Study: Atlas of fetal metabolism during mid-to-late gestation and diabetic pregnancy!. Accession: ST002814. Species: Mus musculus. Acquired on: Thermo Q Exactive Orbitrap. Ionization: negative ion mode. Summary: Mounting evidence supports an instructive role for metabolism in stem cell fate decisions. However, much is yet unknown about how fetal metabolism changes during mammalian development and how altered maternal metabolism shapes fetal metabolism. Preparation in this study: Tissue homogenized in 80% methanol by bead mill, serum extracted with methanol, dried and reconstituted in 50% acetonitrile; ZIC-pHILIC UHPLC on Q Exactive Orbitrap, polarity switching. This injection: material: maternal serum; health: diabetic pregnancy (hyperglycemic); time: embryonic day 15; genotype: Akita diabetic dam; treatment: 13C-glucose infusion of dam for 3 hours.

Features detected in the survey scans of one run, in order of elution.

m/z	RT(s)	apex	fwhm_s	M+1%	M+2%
269.040	296	2.8e4	19	-	-
242.050	296	2.8e4	28	-	-
148.090	296	2.6e4	25	-	-
284.143	296	2.1e4	22	-	-
254.066	296	2.1e4	19	-	-
117.073	296	2.0e4	22	-	-
304.103	296	1.8e4	22	-	-
235.952	299	4.6e5	31	-	-
288.059	299	1.8e5	16	-	-
406.196	299	7.2e4	16	-	-
266.062	299	4.9e4	19	-	-
313.930	299	4.7e4	31	-	-
203.111	299	4.7e4	46	-	-
131.008	299	4.5e4	28	-	-
300.092	299	4.3e4	31	-	-
279.093	299	4.3e4	16	-	-
339.926	299	3.9e4	25	-	-
260.113	299	2.8e4	31	-	-
436.150	299	2.8e4	16	-	-
112.998	299	2.5e4	31	-	-
184.968	299	1.9e4	19	-	-
357.936	299	1.6e4	16	-	-
225.063	302	4.0e5	22	11	-
414.169	302	2.5e5	19	21	-
144.029	302	2.4e5	28	8	-
320.160	302	2.2e5	16	17	-
218.044	302	1.6e5	31	14	-
429.152	302	1.5e5	15	-	-
182.935	302	1.3e5	74	-	-
317.099	302	1.2e5	31	-	-
126.018	302	1.0e5	28	-	-
407.171	302	9.8e4	18	-	-
216.098	302	8.5e4	22	-	-
265.056	302	5.6e4	19	-	-
203.050	302	5.5e4	28	-	-
241.037	302	5.5e4	22	-	-
377.046	302	5.0e4	16	-	-
524.249	302	4.7e4	12	-	-
137.023	302	3.7e4	43	-	-
392.125	302	3.5e4	16	-	-
374.114	302	3.5e4	13	-	-
148.023	302	2.9e4	22	-	-
233.065	302	2.7e4	19	-	-
365.134	302	2.6e4	31	-	-
153.029	302	2.5e4	25	-	-
495.117	302	2.4e4	16	-	-
202.115	302	2.2e4	28	-	-
185.117	302	2.0e4	49	-	-
231.123	302	2.0e4	25	-	-
306.075	302	1.5e4	19	-	-
189.039	306	2.4e5	18	-	-
298.955	306	9.2e4	12	-	-
145.035	306	6.4e4	30	-	-
145.060	306	6.3e4	30	-	-
116.049	306	5.9e4	34	-	-
283.077	306	5.7e4	15	-	-
203.066	306	5.2e4	28	-	-
254.014	306	4.5e4	15	-	-
305.069	306	4.1e4	21	-	-
204.078	306	3.9e4	15	-	-
225.075	306	3.9e4	34	-	-
140.985	306	3.8e4	77	-	-
100.039	306	3.4e4	43	-	-
176.001	306	3.1e4	30	-	-
230.102	306	3.0e4	30	-	-
424.018	306	1.9e4	25	-	-
169.085	306	1.9e4	28	-	-
425.108	309	2.8e5	21	-	-
387.116	309	2.2e5	15	21	-
126.903	309	2.1e5	34	-	-
284.014	309	1.5e5	15	-	-
199.096	309	1.2e5	49	-	-
126.986	309	9.4e4	34	-	-
136.039	309	6.5e4	33	-	-
416.142	309	5.7e4	15	-	-
316.115	309	4.8e4	15	-	-
221.065	309	4.8e4	33	-	-
313.070	309	4.4e4	12	-	-
478.167	309	3.7e4	9	-	-
262.032	309	3.7e4	12	-	-
142.065	309	2.9e4	27	-	-
235.071	309	2.9e4	30	-	-
249.148	309	2.8e4	106	-	-
260.133	309	2.3e4	27	-	-
70.242	309	2.2e4	46	-	-
112.039	309	1.6e4	15	-	-
80.973	312	1.6e5	9	-	-
344.073	312	1.5e5	15	-	-
96.976	312	9.4e4	250	-	-
157.060	312	8.3e4	34	-	-
137.034	312	7.2e4	34	-	-
203.158	312	5.7e4	37	-	-
516.159	312	5.6e4	12	-	-
337.079	312	5.6e4	21	-	-
346.089	312	4.7e4	18	-	-
403.111	312	4.6e4	15	-	-
437.167	312	4.6e4	46	-	-
182.929	312	3.9e4	18	-	-
406.089	312	3.9e4	15	-	-
203.073	312	3.4e4	24	-	-
